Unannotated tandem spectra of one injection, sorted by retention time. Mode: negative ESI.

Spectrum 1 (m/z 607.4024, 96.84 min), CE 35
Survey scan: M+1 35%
|m/e|RelativeIntensity|
|-----|-----|
|269.0556|14|
|437.4078|26|
|523.4174|15|
|547.3920|19|
|561.9932|29|
|563.4487|32|
|564.2126|18|
|571.3652|22|
|589.1158|100|
|589.8685|14|

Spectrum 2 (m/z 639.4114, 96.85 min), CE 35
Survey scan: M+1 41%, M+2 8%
|m/e|RelativeIntensity|
|-----|-----|
|310.7607|28|
|385.1830|31|
|407.6904|26|
|531.2031|59|
|571.2924|34|
|593.1014|25|
|595.1300|22|
|616.9163|35|
|621.4522|100|
|622.1411|37|

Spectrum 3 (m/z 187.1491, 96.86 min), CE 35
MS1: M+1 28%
|m/e|RelativeIntensity|
|-----|-----|
|100.9970|17|
|101.8947|14|
|115.0874|31|
|125.1447|12|
|128.9745|14|
|140.9285|12|
|142.8527|100|
|159.1767|14|
|169.0027|38|
|171.1590|7|

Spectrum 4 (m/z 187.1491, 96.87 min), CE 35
|m/e|RelativeIntensity|
|-----|-----|
|59.0120|8|
|79.0667|9|
|101.0292|11|
|101.8989|8|
|114.8991|29|
|129.0384|15|
|141.1068|12|
|142.9324|100|
|169.1832|29|
|183.1168|10|

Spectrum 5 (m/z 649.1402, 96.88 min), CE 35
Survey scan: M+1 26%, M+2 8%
|m/e|RelativeIntensity|
|-----|-----|
|315.3773|11|
|483.9507|29|
|511.4995|12|
|579.8093|10|
|594.5054|38|
|602.6763|18|
|604.4218|14|
|605.3588|100|
|621.4208|12|
|631.3036|21|

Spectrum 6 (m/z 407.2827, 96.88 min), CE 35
|m/e|RelativeIntensity|
|-----|-----|
|343.3729|4|
|389.3567|100|

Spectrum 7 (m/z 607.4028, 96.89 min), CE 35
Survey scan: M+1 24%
|m/e|RelativeIntensity|
|-----|-----|
|293.1068|27|
|545.5602|57|
|547.2709|78|
|565.2766|35|
|571.2794|32|
|575.3619|37|
|576.6397|40|
|580.5010|25|
|589.3907|100|
|591.8436|25|

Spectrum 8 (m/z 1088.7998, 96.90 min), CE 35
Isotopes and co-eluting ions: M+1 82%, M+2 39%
|m/e|RelativeIntensity|
|-----|-----|
|433.4289|5|
|503.6552|4|
|714.6266|9|
|759.2697|4|
|762.9239|6|
|790.6554|21|
|915.8915|4|
|1042.7849|22|
|1044.6018|100|
|1072.7087|17|

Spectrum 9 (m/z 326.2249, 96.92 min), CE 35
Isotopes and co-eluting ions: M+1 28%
|m/e|RelativeIntensity|
|-----|-----|
|135.0606|100|
|174.0741|24|
|175.1346|14|
|182.9956|5|
|189.1398|15|
|242.1890|31|
|257.2874|35|
|307.3733|6|
|308.3415|4|
|311.2289|4|

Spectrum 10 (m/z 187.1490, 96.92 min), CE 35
|m/e|RelativeIntensity|
|-----|-----|
|89.0349|7|
|92.9770|6|
|100.9236|16|
|114.9755|26|
|117.0655|20|
|125.0364|31|
|127.9114|9|
|142.9879|100|
|159.1690|7|
|170.9848|14|

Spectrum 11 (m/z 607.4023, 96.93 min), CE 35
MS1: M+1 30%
|m/e|RelativeIntensity|
|-----|-----|
|269.0600|35|
|381.6526|21|
|504.4560|20|
|533.7075|40|
|547.2158|33|
|561.3521|22|
|563.3598|33|
|570.7795|17|
|575.3909|36|
|589.2355|100|

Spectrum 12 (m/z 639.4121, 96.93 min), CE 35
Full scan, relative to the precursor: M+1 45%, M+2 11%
|m/e|RelativeIntensity|
|-----|-----|
|309.1905|62|
|387.3886|72|
|407.6715|40|
|531.0451|68|
|555.1989|89|
|589.4476|48|
|592.9920|100|
|595.2415|40|
|620.5174|69|
|621.4658|73|

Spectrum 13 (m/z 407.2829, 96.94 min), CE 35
|m/e|RelativeIntensity|
|-----|-----|
|329.3181|1|
|343.3690|4|
|389.3672|100|

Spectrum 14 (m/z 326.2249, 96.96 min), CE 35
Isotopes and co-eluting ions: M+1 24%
|m/e|RelativeIntensity|
|-----|-----|
|134.9624|100|
|159.1727|5|
|174.1559|32|
|175.0813|11|
|182.9628|4|
|189.1651|22|
|242.2158|26|
|257.1441|25|
|258.2556|6|
|307.3628|6|

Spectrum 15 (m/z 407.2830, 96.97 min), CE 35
|m/e|RelativeIntensity|
|-----|-----|
|329.2786|1|
|343.4353|4|
|389.3546|100|

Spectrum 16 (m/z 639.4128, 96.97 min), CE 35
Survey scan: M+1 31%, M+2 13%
|m/e|RelativeIntensity|
|-----|-----|
|263.2422|29|
|297.0236|36|
|477.3992|26|
|531.1794|28|
|595.5453|41|
|596.2666|34|
|599.0844|28|
|603.3152|58|
|621.5052|100|
|623.6880|24|

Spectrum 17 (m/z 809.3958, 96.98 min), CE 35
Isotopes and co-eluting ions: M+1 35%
|m/e|RelativeIntensity|
|-----|-----|
|567.4749|5|
|655.4382|7|
|712.9009|5|
|731.4677|60|
|747.3755|5|
|757.3804|6|
|762.4526|14|
|764.8063|14|
|765.4361|100|
|791.3928|4|

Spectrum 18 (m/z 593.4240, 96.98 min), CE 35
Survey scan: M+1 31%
|m/e|RelativeIntensity|
|-----|-----|
|318.8297|28|
|524.8024|21|
|537.5536|25|
|547.0682|67|
|547.8690|19|
|549.4283|100|
|557.4734|29|
|575.5681|71|
|576.5070|23|
|577.4947|32|

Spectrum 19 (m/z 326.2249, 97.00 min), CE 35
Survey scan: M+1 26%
|m/e|RelativeIntensity|
|-----|-----|
|135.0551|100|
|147.1357|3|
|159.9513|3|
|174.0673|28|
|175.1187|13|
|189.1815|23|
|239.2410|3|
|242.2082|23|
|257.2309|29|
|258.2939|7|

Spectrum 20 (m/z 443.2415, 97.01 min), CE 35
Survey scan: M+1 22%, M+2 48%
|m/e|RelativeIntensity|
|-----|-----|
|271.1481|13|
|293.0677|22|
|369.3733|13|
|381.4522|17|
|387.2978|100|
|389.4416|22|
|397.2237|17|
|399.4005|68|
|407.3725|31|
|425.4284|51|

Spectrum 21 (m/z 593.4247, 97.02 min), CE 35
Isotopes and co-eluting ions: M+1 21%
|m/e|RelativeIntensity|
|-----|-----|
|284.1177|19|
|299.0441|24|
|339.2589|70|
|341.3115|25|
|520.8310|25|
|539.6236|34|
|549.3019|61|
|575.5382|100|
|577.5848|95|
|578.6306|27|

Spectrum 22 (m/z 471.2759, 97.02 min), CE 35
|m/e|RelativeIntensity|
|-----|-----|
|159.9603|10|
|175.0363|36|
|295.2565|4|
|371.4061|16|
|426.2850|3|
|427.3539|22|
|439.3703|100|
|440.4886|4|
|452.5263|5|
|453.5158|6|

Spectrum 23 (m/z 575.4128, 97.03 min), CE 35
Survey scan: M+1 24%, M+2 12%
|m/e|RelativeIntensity|
|-----|-----|
|457.4171|8|
|479.0850|8|
|487.0868|6|
|501.1126|11|
|519.4687|50|
|521.4599|24|
|531.2361|100|
|532.2968|8|
|539.1870|8|
|557.5012|15|

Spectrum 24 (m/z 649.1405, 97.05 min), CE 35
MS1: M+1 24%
|m/e|RelativeIntensity|
|-----|-----|
|521.2070|20|
|560.7227|16|
|594.7939|17|
|603.1894|17|
|604.4446|13|
|605.2510|100|
|612.3832|14|
|613.3939|20|
|630.6252|13|
|631.6525|14|

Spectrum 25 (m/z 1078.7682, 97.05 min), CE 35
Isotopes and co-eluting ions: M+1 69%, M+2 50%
|m/e|RelativeIntensity|
|-----|-----|
|351.8275|2|
|748.5477|21|
|749.5910|70|
|750.5714|100|
|751.1965|4|
|778.4905|1|
|1021.5818|3|
|1054.3257|5|
|1059.1333|3|
|1063.1252|7|

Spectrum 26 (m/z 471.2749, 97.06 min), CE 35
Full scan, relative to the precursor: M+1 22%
|m/e|RelativeIntensity|
|-----|-----|
|160.0289|8|
|175.0045|35|
|341.2570|3|
|371.4236|20|
|425.0783|3|
|426.5251|5|
|427.4153|11|
|439.3670|100|
|440.3631|6|
|453.3763|3|

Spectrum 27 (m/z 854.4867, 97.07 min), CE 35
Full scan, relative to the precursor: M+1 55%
|m/e|RelativeIntensity|
|-----|-----|
|478.4333|11|
|524.0391|18|
|525.1109|10|
|554.5347|11|
|758.3412|17|
|793.1691|8|
|808.4238|89|
|809.3853|100|
|818.1596|13|
|837.3709|8|

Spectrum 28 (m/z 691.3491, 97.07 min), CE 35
|m/e|RelativeIntensity|
|-----|-----|
|339.2644|16|
|463.5059|20|
|503.3251|18|
|529.6943|18|
|537.2820|18|
|548.0896|24|
|647.2130|20|
|654.6866|100|
|655.3966|42|
|673.2958|25|

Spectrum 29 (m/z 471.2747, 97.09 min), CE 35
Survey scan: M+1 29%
|m/e|RelativeIntensity|
|-----|-----|
|160.0708|7|
|175.0348|30|
|193.0146|2|
|371.3648|17|
|426.3203|8|
|427.3340|11|
|439.4270|100|
|440.4621|2|
|452.3736|3|
|453.4426|3|

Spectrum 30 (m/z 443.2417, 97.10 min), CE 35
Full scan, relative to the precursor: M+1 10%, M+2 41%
|m/e|RelativeIntensity|
|-----|-----|
|277.2036|12|
|353.3041|44|
|357.3832|11|
|369.3664|31|
|370.7058|13|
|387.4547|100|
|397.3269|21|
|399.3454|36|
|407.3819|53|
|425.1954|78|

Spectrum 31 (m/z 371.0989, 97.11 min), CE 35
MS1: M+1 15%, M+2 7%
|m/e|RelativeIntensity|
|-----|-----|
|112.9280|100|
|137.1210|6|
|150.8381|5|
|325.8038|8|
|327.2784|9|
|328.2606|5|
|353.3386|58|
|354.2025|28|
|355.3995|12|
|356.3706|7|

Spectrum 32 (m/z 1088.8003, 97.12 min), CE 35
|m/e|RelativeIntensity|
|-----|-----|
|427.1913|54|
|740.2296|36|
|741.5663|64|
|759.6775|100|
|788.9423|40|
|832.8066|41|
|1043.2859|73|
|1043.9409|27|
|1052.9497|46|
|1055.2474|62|

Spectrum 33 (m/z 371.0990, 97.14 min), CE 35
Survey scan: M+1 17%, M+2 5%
|m/e|RelativeIntensity|
|-----|-----|
|112.8691|100|
|113.9030|8|
|207.0524|4|
|299.8670|5|
|328.1325|8|
|353.3688|27|
|354.2658|18|
|355.2321|11|
|356.2460|6|
|369.1599|3|

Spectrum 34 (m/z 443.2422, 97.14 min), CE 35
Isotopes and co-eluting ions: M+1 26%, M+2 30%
|m/e|RelativeIntensity|
|-----|-----|
|337.1575|18|
|351.3763|18|
|353.3561|20|
|369.3431|22|
|387.3601|88|
|388.6718|19|
|389.4520|29|
|397.2495|26|
|399.2911|100|
|407.3737|54|

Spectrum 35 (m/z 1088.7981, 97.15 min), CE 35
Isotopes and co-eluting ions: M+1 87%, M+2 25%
|m/e|RelativeIntensity|
|-----|-----|
|481.3807|21|
|732.9684|17|
|758.5303|73|
|769.5094|17|
|788.6510|20|
|789.5681|16|
|790.6551|22|
|1042.7300|22|
|1043.6589|100|
|1071.5896|21|

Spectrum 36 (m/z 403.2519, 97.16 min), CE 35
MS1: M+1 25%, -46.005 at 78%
|m/e|RelativeIntensity|
|-----|-----|
|149.1269|11|
|209.0190|19|
|264.0562|20|
|290.2065|7|
|305.0305|8|
|319.3223|5|
|323.0052|20|
|359.4138|67|
|385.2499|100|
|387.3870|85|

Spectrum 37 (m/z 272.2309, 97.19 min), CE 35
|m/e|RelativeIntensity|
|-----|-----|
|191.9333|11|
|199.1473|27|
|220.9795|24|
|224.1472|38|
|226.1466|100|
|227.8733|35|
|228.8975|60|
|245.1546|18|
|256.0150|16|
|256.9630|42|

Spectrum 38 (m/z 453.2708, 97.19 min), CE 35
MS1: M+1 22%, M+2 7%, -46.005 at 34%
|m/e|RelativeIntensity|
|-----|-----|
|200.9539|2|
|407.7043|13|
|408.4545|100|
|436.0541|6|

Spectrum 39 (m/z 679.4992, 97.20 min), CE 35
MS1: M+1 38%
|m/e|RelativeIntensity|
|-----|-----|
|327.3625|18|
|379.3342|13|
|507.3072|15|
|591.6220|15|
|618.2481|21|
|625.5868|32|
|635.5281|100|
|643.4190|15|
|651.1230|17|
|661.2842|37|

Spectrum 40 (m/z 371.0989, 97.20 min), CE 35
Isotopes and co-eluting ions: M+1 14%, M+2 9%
|m/e|RelativeIntensity|
|-----|-----|
|112.9252|30|
|138.9957|10|
|281.1085|6|
|327.1071|12|
|328.2914|7|
|329.2942|49|
|345.3397|13|
|354.2699|36|
|355.2806|100|
|357.3412|6|

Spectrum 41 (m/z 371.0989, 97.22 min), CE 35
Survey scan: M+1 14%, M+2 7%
|m/e|RelativeIntensity|
|-----|-----|
|112.8876|100|
|113.9305|10|
|188.8717|3|
|257.8965|2|
|324.3849|3|
|326.2794|4|
|328.1616|5|
|353.4290|25|
|354.1975|14|
|355.1661|6|

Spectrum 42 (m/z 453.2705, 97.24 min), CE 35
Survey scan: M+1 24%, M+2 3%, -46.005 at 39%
|m/e|RelativeIntensity|
|-----|-----|
|408.3615|100|
|435.3856|2|
|436.3158|4|

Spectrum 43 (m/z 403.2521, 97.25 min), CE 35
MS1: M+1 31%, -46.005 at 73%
|m/e|RelativeIntensity|
|-----|-----|
|209.0131|43|
|227.2867|12|
|264.1634|37|
|306.9036|13|
|323.1512|14|
|339.2057|37|
|359.3190|64|
|375.1686|15|
|385.2529|100|
|387.4591|88|

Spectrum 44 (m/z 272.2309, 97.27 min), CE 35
|m/e|RelativeIntensity|
|-----|-----|
|132.0808|11|
|171.9930|5|
|181.7874|5|
|187.8681|7|
|198.1414|10|
|226.0693|100|
|228.0266|42|
|228.9988|33|
|243.9628|8|
|256.2485|11|

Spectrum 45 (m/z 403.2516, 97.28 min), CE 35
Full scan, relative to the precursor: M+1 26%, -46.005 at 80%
|m/e|RelativeIntensity|
|-----|-----|
|209.0952|23|
|214.0188|12|
|264.2157|41|
|323.3527|41|
|339.3032|58|
|356.8375|30|
|359.1914|30|
|371.7210|29|
|385.4522|84|
|387.3983|100|

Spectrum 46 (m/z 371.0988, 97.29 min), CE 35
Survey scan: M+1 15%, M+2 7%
|m/e|RelativeIntensity|
|-----|-----|
|112.8882|21|
|114.9018|100|
|299.1488|5|
|327.0578|14|
|329.0303|14|
|335.0344|4|
|354.7551|25|
|355.4157|82|
|356.3762|15|
|357.4316|8|

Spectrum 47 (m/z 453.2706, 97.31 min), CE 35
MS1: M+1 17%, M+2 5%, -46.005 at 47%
|m/e|RelativeIntensity|
|-----|-----|
|271.2506|2|
|407.3924|100|
|409.3065|1|
|435.1343|4|

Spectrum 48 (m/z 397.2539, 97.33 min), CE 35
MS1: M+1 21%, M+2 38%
|m/e|RelativeIntensity|
|-----|-----|
|259.0466|9|
|313.1875|7|
|337.1797|13|
|339.3871|7|
|343.3755|50|
|359.1064|10|
|377.2256|10|
|378.4424|7|
|379.2657|100|
|380.1670|30|

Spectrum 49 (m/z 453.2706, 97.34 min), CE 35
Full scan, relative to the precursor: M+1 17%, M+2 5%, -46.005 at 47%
|m/e|RelativeIntensity|
|-----|-----|
|391.4769|2|
|407.3828|15|
|408.4488|100|
|410.0069|1|
|435.6880|6|
|436.4114|3|

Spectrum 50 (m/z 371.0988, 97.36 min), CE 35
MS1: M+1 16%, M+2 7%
|m/e|RelativeIntensity|
|-----|-----|
|112.8609|100|
|136.9990|2|
|207.2065|1|
|216.9883|2|
|291.3038|1|
|307.1497|2|
|327.2230|4|
|342.3367|2|
|353.0876|11|
|355.4046|2|

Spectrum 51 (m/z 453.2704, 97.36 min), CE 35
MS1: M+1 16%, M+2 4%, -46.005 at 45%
|m/e|RelativeIntensity|
|-----|-----|
|271.3916|1|
|407.3795|100|
|409.2440|1|
|435.1023|5|

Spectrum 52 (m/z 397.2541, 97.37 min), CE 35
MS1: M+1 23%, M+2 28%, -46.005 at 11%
|m/e|RelativeIntensity|
|-----|-----|
|224.0402|14|
|256.1741|19|
|323.1423|14|
|343.2628|66|
|350.8985|23|
|353.1655|55|
|354.2647|13|
|365.2815|12|
|379.0926|100|
|379.8040|31|

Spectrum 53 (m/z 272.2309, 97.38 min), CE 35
|m/e|RelativeIntensity|
|-----|-----|
|94.0105|7|
|187.0954|12|
|192.2003|22|
|201.1893|15|
|226.0919|100|
|227.2723|25|
|228.1077|95|
|228.9990|87|
|254.1802|26|
|254.9960|19|

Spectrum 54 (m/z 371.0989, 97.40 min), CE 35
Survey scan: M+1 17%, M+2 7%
|m/e|RelativeIntensity|
|-----|-----|
|112.9298|100|
|137.0070|1|
|216.9960|2|
|291.1833|2|
|327.1998|3|
|353.1620|9|
|355.3195|2|

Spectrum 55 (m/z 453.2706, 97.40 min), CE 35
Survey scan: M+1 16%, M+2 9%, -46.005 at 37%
|m/e|RelativeIntensity|
|-----|-----|
|271.3101|1|
|407.3665|100|
|435.0978|4|

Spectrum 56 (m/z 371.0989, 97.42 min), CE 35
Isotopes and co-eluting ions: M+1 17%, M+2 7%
|m/e|RelativeIntensity|
|-----|-----|
|112.8754|28|
|114.8909|100|
|155.0640|5|
|210.1727|6|
|243.3031|5|
|327.0632|5|
|329.1771|21|
|355.2305|75|
|356.2223|8|
|357.1932|8|

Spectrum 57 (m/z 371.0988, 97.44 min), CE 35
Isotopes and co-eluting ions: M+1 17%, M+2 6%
|m/e|RelativeIntensity|
|-----|-----|
|112.8756|100|
|136.8395|1|
|207.0344|1|
|217.0498|2|
|291.1800|1|
|327.2308|5|
|353.2426|13|
|355.2141|1|

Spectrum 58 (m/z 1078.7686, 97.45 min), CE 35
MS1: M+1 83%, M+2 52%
|m/e|RelativeIntensity|
|-----|-----|
|351.1824|7|
|735.7889|6|
|748.6001|19|
|749.6118|44|
|750.5577|100|
|866.7346|4|
|994.6135|4|
|1006.4872|4|
|1061.9757|4|
|1068.9612|5|

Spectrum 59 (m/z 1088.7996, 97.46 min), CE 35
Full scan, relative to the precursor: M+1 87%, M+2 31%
|m/e|RelativeIntensity|
|-----|-----|
|428.3872|42|
|460.3727|35|
|550.5436|30|
|741.5870|26|
|759.5063|63|
|761.5742|32|
|987.7563|35|
|1005.5649|22|
|1043.7040|100|
|1050.9001|81|

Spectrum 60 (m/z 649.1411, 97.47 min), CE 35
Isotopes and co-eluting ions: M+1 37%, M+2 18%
|m/e|RelativeIntensity|
|-----|-----|
|327.3096|12|
|451.5150|11|
|497.3212|22|
|586.7167|23|
|587.4960|13|
|594.5109|11|
|595.5004|55|
|603.5439|13|
|605.4908|100|
|631.1987|27|

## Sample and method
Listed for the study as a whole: Petroselinum crispum, blank sample
MS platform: LTQ-FT (Thermo Fisher Scientific)
Run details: tissue: root; cultivar: Paramount; organism: Petroselinum crispum; treatment: cultivation shelf grown, 15N labeled
Project: LC-MS analysis of parsley
Repository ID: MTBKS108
